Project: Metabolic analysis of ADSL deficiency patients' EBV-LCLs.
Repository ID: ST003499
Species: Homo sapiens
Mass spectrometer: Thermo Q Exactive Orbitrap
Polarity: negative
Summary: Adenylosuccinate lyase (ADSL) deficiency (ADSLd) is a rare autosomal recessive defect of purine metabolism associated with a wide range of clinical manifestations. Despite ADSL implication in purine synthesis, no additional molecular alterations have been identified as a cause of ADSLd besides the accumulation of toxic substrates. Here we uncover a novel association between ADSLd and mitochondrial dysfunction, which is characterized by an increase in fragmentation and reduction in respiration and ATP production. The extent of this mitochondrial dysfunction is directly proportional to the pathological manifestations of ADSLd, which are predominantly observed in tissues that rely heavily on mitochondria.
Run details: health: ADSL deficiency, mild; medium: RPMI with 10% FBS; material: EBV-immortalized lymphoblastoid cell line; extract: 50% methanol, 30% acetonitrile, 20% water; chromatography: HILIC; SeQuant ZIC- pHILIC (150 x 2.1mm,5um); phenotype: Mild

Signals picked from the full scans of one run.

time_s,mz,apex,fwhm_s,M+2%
670,322.037,1.7e5,15,-
670,328.042,1.5e5,13,-
670,219.186,1.1e5,24,-
670,166.027,1.1e5,8,-
670,152.927,8.8e4,14,-
670,229.060,8.4e4,13,-
670,167.035,7.9e4,21,-
670,260.036,6.3e4,13,-
670,632.174,6.3e4,5,-
670,242.944,6.1e4,6,-
670,173.009,5.8e4,11,-
670,238.016,5.4e4,11,-
671,449.108,3.5e5,11,-
671,146.025,1.3e5,73,-
671,244.034,1.0e5,21,-
671,94.993,8.6e4,20,-
671,102.020,8.4e4,21,-
671,147.066,6.7e4,33,-
671,155.035,5.7e4,74,-
672,131.035,2.0e5,15,-
672,471.090,1.2e5,10,-
672,98.974,1.2e5,13,-
672,350.024,1.1e5,14,-
672,240.144,1.1e5,52,-
672,152.072,8.8e4,33,-
672,230.018,7.0e4,14,-
672,343.092,6.6e4,5,-
672,241.217,5.7e4,33,-
674,118.051,2.7e5,16,-
674,154.062,2.0e5,15,-
674,306.034,9.3e4,15,-
674,184.038,9.2e4,13,-
675,180.066,6.9e4,53,-
675,244.119,6.0e4,11,-
675,190.072,5.3e4,10,-
675,171.078,4.9e4,18,-
676,382.101,5.7e5,9,-
676,131.046,4.7e5,9,-
676,104.035,4.4e5,13,-
676,168.028,3.8e5,9,-
676,135.030,2.2e5,21,-
676,143.916,2.0e5,13,-
676,124.007,1.6e5,8,-
676,99.926,1.4e5,8,-
676,188.056,1.1e5,6,-
676,205.072,1.0e5,35,-
676,175.025,9.4e4,14,-
676,119.035,9.2e4,53,-
676,218.067,8.6e4,15,-
676,219.207,7.3e4,30,-
676,347.060,6.0e4,9,-
676,109.030,5.3e4,44,-
676,144.030,5.3e4,28,-
676,211.098,5.0e4,48,-
676,126.020,4.9e4,13,-
676,216.088,4.9e4,18,-
676,283.119,4.9e4,15,-
676,94.972,4.9e4,8,-
676,277.145,4.8e4,19,-
677,96.985,1.2e5,52,-
677,221.067,6.9e4,25,-
677,372.006,6.4e4,13,-
677,233.103,5.8e4,15,-
679,96.977,4.7e5,35,-
679,236.078,1.7e5,13,-
679,363.091,1.0e5,11,-
679,190.018,1.0e5,14,-
679,170.082,1.0e5,55,-
679,219.141,6.5e4,34,-
679,307.115,5.4e4,10,-
679,255.088,5.3e4,33,-
680,334.126,5.8e5,9,-
680,300.049,5.0e5,11,-
680,319.126,4.9e5,10,-
680,404.105,3.4e5,9,-
680,112.041,2.8e5,18,-
680,343.064,8.0e4,11,-
681,76.970,4.4e5,57,-
681,164.035,2.3e5,49,-
681,166.015,1.9e5,13,-
681,122.025,1.4e5,15,-
681,206.047,6.5e4,29,-
681,181.072,5.5e4,23,-
682,116.035,1.3e5,93,-
682,269.103,5.9e4,45,-
682,166.040,5.0e4,52,-
684,229.083,1.2e5,11,-
684,113.036,1.1e5,44,-
684,103.015,7.4e4,49,-
684,251.148,5.2e4,69,-
685,158.082,9.0e4,62,-
685,155.947,8.7e4,19,-
685,350.041,5.7e4,20,-
685,247.082,5.4e4,31,-
685,283.078,5.2e4,21,-
685,183.103,5.1e4,53,-
686,171.006,2.1e5,11,-
686,146.966,1.3e5,15,-
686,268.925,7.9e4,15,-
686,312.915,7.9e4,16,-
686,134.973,5.8e4,18,-
686,224.916,5.3e4,16,-
688,173.957,5.7e5,23,-
688,274.105,2.8e5,9,-
688,140.919,1.5e5,25,-
688,400.868,8.5e4,15,-
688,158.944,5.8e4,25,-
688,394.851,5.6e4,11,-
689,73.029,4.8e5,14,-
689,174.955,3.9e5,43,-
689,233.924,1.2e5,19,-
689,132.868,9.0e4,18,-
689,222.765,8.7e4,21,-
689,192.911,7.4e4,20,-
689,219.210,5.5e4,32,-
689,219.145,5.0e4,9,-
689,196.903,5.0e4,11,-
690,232.925,6.4e5,20,-
690,80.917,2.7e5,34,-
690,178.815,1.8e5,23,-
690,142.917,1.6e5,25,-
690,252.884,1.4e5,14,-
690,176.817,1.2e5,23,-
690,253.050,8.4e4,8,-
691,101.024,4.6e5,233,-
691,228.932,4.6e5,20,-
691,193.035,4.4e5,19,-
691,103.004,2.3e5,14,-
691,487.100,1.7e5,10,-
691,294.904,1.7e5,18,-
691,334.897,1.6e5,16,-
691,254.882,1.4e5,15,-
691,262.908,1.2e5,18,-
691,345.011,9.7e4,11,-
691,328.879,8.0e4,15,-
691,224.763,7.0e4,16,-
691,269.212,5.8e4,53,-
691,244.906,5.2e4,19,-
693,180.813,8.0e4,16,-
693,211.061,4.8e4,8,-
694,259.023,1.6e5,10,-
694,171.041,8.7e4,13,-
694,313.931,8.6e4,16,-
694,284.099,4.9e4,10,-
695,558.065,3.3e5,10,-
695,125.900,2.0e5,16,-
695,179.046,1.3e5,13,-
695,203.067,9.5e4,16,-
695,219.167,9.3e4,48,-
695,239.017,8.4e4,10,-
695,171.031,6.0e4,53,-
695,258.039,5.1e4,9,-
695,366.993,4.9e4,9,-
696,103.999,5.1e5,9,-
696,429.058,2.1e5,10,-
696,103.040,1.8e5,59,-
696,126.905,1.6e5,49,-
696,149.045,6.6e4,33,-
696,149.061,6.4e4,56,-
696,279.233,5.4e4,35,-
696,257.103,5.1e4,39,-
698,239.023,1.7e5,14,-
698,99.009,1.7e5,25,-
698,179.080,1.1e5,6,-
698,269.088,8.4e4,9,-
698,207.051,8.3e4,44,-
698,207.087,7.0e4,44,-
698,325.126,6.7e4,13,-
699,168.991,4.0e5,10,-
699,263.039,3.0e5,11,-
699,241.031,2.5e5,13,-
699,221.012,1.9e5,13,-
699,156.067,1.5e5,79,-
699,219.049,1.4e5,10,-
699,141.019,1.3e5,14,-
699,245.028,1.3e5,11,-
699,159.030,1.2e5,25,-
699,94.993,1.0e5,15,-
699,227.093,9.3e4,43,-
699,313.045,6.1e4,5,-
699,209.067,5.8e4,44,-
699,226.109,5.7e4,29,-
699,251.077,5.2e4,15,-
699,174.077,4.9e4,14,-
699,267.160,4.9e4,28,-
700,258.982,5.7e5,15,-
700,260.980,5.6e5,16,-
700,134.047,5.6e5,33,-
700,201.038,4.1e5,11,-
700,417.189,3.9e5,11,-
700,349.162,3.4e5,14,-
700,222.062,2.3e5,13,-
700,125.900,2.2e5,19,-
700,143.035,1.7e5,73,-
700,125.024,1.6e5,18,-
700,235.014,1.3e5,10,-
700,285.021,9.9e4,11,-
700,220.083,9.5e4,10,-
700,307.003,8.5e4,11,-
700,317.000,7.0e4,10,-
700,239.077,7.0e4,16,-
700,411.090,7.0e4,33,-
700,223.046,6.5e4,16,-
700,346.995,6.3e4,10,-
700,153.092,6.2e4,59,-
700,299.015,5.3e4,10,-
700,99.020,5.0e4,48,-
701,225.062,3.3e5,11,-
701,136.991,2.3e5,9,-
701,392.566,1.9e5,8,-
701,188.093,1.8e5,21,-
701,193.072,1.5e5,53,-
701,185.045,7.4e4,52,-
701,219.142,5.6e4,29,-
701,252.169,4.8e4,23,-
703,105.936,5.7e5,114,-
703,303.036,3.0e5,10,-
703,179.063,2.0e5,14,-
703,113.025,1.5e5,91,-
703,177.040,1.4e5,52,-
703,94.993,9.6e4,6,-
703,257.034,9.4e4,14,-
703,179.082,7.8e4,8,-
703,219.087,5.7e4,47,-
703,206.067,5.4e4,13,-
704,210.029,5.4e5,10,-
704,650.040,3.9e5,10,-
704,672.022,1.4e5,13,-
704,134.961,1.2e5,54,-
704,219.187,1.0e5,35,-
704,639.048,9.5e4,8,-
704,232.010,8.5e4,10,-
704,183.077,7.6e4,52,-
704,712.040,7.0e4,9,-
704,103.060,6.0e4,18,-
704,756.004,4.8e4,9,-
705,137.036,9.4e4,45,-
705,108.022,6.7e4,58,-
705,271.083,5.8e4,6,-
705,260.129,5.2e4,39,-
705,172.062,4.8e4,10,-
706,76.970,3.9e5,10,-
706,273.038,9.1e4,11,-
706,97.030,7.4e4,39,-
706,120.046,6.9e4,52,-
708,271.119,5.2e4,40,-
709,613.141,4.2e5,9,-
709,294.904,1.5e5,15,-
710,195.906,6.2e5,11,-
710,162.960,5.2e5,39,-
710,184.968,4.6e5,44,-
710,117.929,4.2e5,5,-
710,156.943,3.2e5,47,-
710,166.957,3.1e5,33,-
710,122.968,2.6e5,15,-
710,146.966,2.2e5,10,-
710,188.939,2.2e5,39,-
710,192.911,1.8e5,13,-
710,114.934,1.7e5,5,-
710,140.919,1.7e5,16,-
710,143.916,1.6e5,5,-
710,140.978,1.4e5,18,-
710,196.903,1.4e5,13,-
710,206.950,1.3e5,39,-
710,310.902,9.3e4,15,-
710,139.976,8.9e4,23,-
710,273.883,8.4e4,13,-
710,400.868,8.3e4,10,-
710,84.991,7.9e4,25,-
710,144.030,7.8e4,8,-
710,99.926,7.7e4,6,-
710,250.037,6.5e4,20,-
710,204.913,6.3e4,14,-
710,190.016,6.3e4,18,-
710,283.078,6.2e4,11,-
710,160.949,6.1e4,19,-
710,635.123,5.3e4,8,-
711,235.954,2.7e5,15,-
711,334.897,1.5e5,13,-
711,222.915,1.4e5,15,-
711,313.931,1.3e5,14,-
711,202.072,1.3e5,28,-
711,233.924,1.0e5,13,-
711,328.880,1.0e5,11,-
711,312.915,9.0e4,11,-
711,174.962,8.3e4,16,-
711,74.994,8.2e4,49,-
711,233.078,6.5e4,16,-
711,208.098,5.2e4,38,-
713,96.977,4.1e5,18,-
713,80.917,2.9e5,9,-
713,78.919,2.8e5,43,-
713,142.917,1.7e5,15,-
713,178.815,1.7e5,16,-
713,176.817,1.1e5,14,-
713,234.922,8.3e4,14,-
713,208.935,8.3e4,20,-
713,180.813,7.7e4,15,-
713,197.082,6.7e4,52,-
713,394.851,5.8e4,10,-
713,140.966,5.4e4,9,-
713,219.208,4.9e4,11,-
714,144.975,6.0e5,19,-
714,76.970,4.0e5,15,-
714,222.765,8.3e4,19,-
714,83.036,7.5e4,14,-
715,272.883,3.6e5,15,-
715,267.958,1.4e5,8,-
715,94.993,1.1e5,6,-
715,307.951,9.3e4,6,-
715,94.984,8.0e4,14,-
715,268.925,7.1e4,13,-
715,369.022,7.0e4,9,-
715,154.051,4.8e4,57,-
717,201.986,1.4e5,8,-
717,223.994,6.9e4,8,-
718,254.882,2.0e5,15,-
718,252.884,1.9e5,16,-
718,161.994,1.3e5,9,-
718,217.989,1.1e5,6,-
718,180.004,8.0e4,9,-
718,315.058,5.5e4,23,-
719,134.018,6.1e5,4,-
719,125.900,1.9e5,11,-
719,224.916,1.7e5,8,-
719,219.062,1.6e5,4,-
719,224.763,6.3e4,16,-
719,454.572,5.5e4,5,-
719,231.051,5.0e4,13,-
720,252.924,3.5e5,4,-
720,172.025,2.1e5,6,-
720,259.971,1.6e5,6,-
720,220.900,1.1e5,13,-
720,182.997,1.0e5,6,-
720,111.009,9.3e4,10,-
720,196.929,8.9e4,9,-
720,140.986,7.4e4,45,-
720,192.920,7.2e4,8,-
720,272.923,6.9e4,5,-
722,178.884,2.3e5,5,-
722,194.900,2.1e5,8,-
722,199.007,1.5e5,37,-
722,198.992,1.3e5,5,-
722,168.981,1.3e5,8,-
722,198.893,1.2e5,5,-
722,272.948,6.9e4,8,-
722,154.966,5.7e4,5,-
723,326.989,9.1e4,8,-
723,335.966,7.8e4,9,-
724,237.989,5.5e5,13,-
724,229.012,2.6e5,10,-
724,96.977,2.5e5,8,-
724,280.036,8.5e4,14,-
725,133.009,5.7e5,6,-
725,96.979,4.5e5,9,-
725,133.029,2.4e5,15,-
725,132.997,1.6e5,14,-
725,164.957,1.0e5,20,-
727,73.029,5.4e5,49,-
727,322.045,4.7e5,10,-
727,420.022,1.3e5,9,-
728,71.014,4.0e5,13,-
728,167.852,3.8e5,105,-
728,142.051,2.9e5,260,-
728,72.993,1.7e5,8,-
728,264.161,7.1e4,72,-
728,91.988,5.0e4,14,-
729,169.850,4.6e5,164,-
729,432.857,2.9e5,30,-
729,448.005,1.9e5,13,-
729,545.981,1.7e5,11,-
729,171.848,1.6e5,23,-
729,328.968,7.5e4,13,-
730,621.977,2.5e5,14,-
730,133.007,2.0e5,16,-
730,330.871,1.9e5,19,-
730,125.900,1.9e5,10,-
730,643.958,1.5e5,10,-
730,804.790,1.3e5,15,-
732,259.022,4.4e5,13,-
732,136.950,2.1e5,19,-
732,684.831,1.6e5,8,-
732,316.869,1.5e5,14,-
732,238.128,1.3e5,13,-
732,525.003,1.3e5,10,-
732,195.021,6.5e4,24,-
732,169.123,5.7e4,20,-
733,96.978,6.0e5,5,-
733,80.965,3.8e5,53,-
733,232.893,2.9e5,25,-
733,357.000,2.1e5,14,-
733,652.757,1.7e5,8,-
733,185.902,1.3e5,13,-
733,436.828,1.3e5,9,-
733,176.960,1.1e5,15,-
734,308.058,5.1e5,27,-
734,178.940,4.1e5,25,-
734,534.805,2.7e5,31,-
734,276.895,1.9e5,28,-
734,632.783,1.6e5,10,-
